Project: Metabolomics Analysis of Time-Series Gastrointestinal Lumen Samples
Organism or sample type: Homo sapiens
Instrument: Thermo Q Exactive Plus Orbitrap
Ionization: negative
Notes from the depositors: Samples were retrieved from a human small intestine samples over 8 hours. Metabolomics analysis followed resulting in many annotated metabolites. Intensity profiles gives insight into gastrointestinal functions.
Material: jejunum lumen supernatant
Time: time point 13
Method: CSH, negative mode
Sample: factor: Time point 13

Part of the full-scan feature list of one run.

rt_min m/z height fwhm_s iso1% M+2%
3.26 210.930 5.4e5 21 - -
3.26 173.956 3.1e5 21 - -
3.26 202.986 2.5e5 17 - -
3.26 336.909 1.3e5 3 - -
3.26 276.942 1.2e5 4 - -
3.26 291.007 1.0e5 3 - -
3.26 470.266 1.0e5 5 - -
3.26 404.895 9.6e4 6 - -
3.26 215.080 9.4e4 2 - -
3.27 393.283 2.1e5 2 - -
3.28 212.051 2.6e5 5 - -
3.28 310.901 2.4e5 20 - -
3.28 292.945 1.5e5 6 - -
3.28 297.152 1.3e5 7 - -
3.28 212.038 1.0e5 4 - -
3.28 405.266 6.1e5 2 30 55
3.28 483.244 3.2e5 2 - -
3.28 232.978 2.7e5 21 - -
3.28 345.278 2.2e5 3 - -
3.28 449.248 2.1e5 2 71 -
3.28 332.269 1.7e5 6 - -
3.28 642.556 1.3e5 2 - -
3.29 137.026 2.8e5 4 - -
3.29 212.043 1.0e5 3 - -
3.30 415.305 1.3e5 7 - -
3.30 175.952 1.1e5 6 - -
3.31 710.535 9.6e5 2 62 -
3.31 404.308 1.2e5 3 - -
3.31 393.276 4.0e5 2 - -
3.31 155.945 2.4e5 21 - -
3.32 116.927 1.6e5 4 - -
3.33 760.518 4.1e5 2 74 -
3.33 148.112 1.4e5 12 - -
3.33 418.911 1.2e5 5 - -
3.34 441.279 9.6e4 4 - -
3.34 413.362 2.6e5 5 - -
3.35 445.220 3.7e5 20 - -
3.35 288.908 3.2e5 20 - -
3.35 925.519 1.5e5 2 34 -
3.35 201.024 9.7e4 3 - -
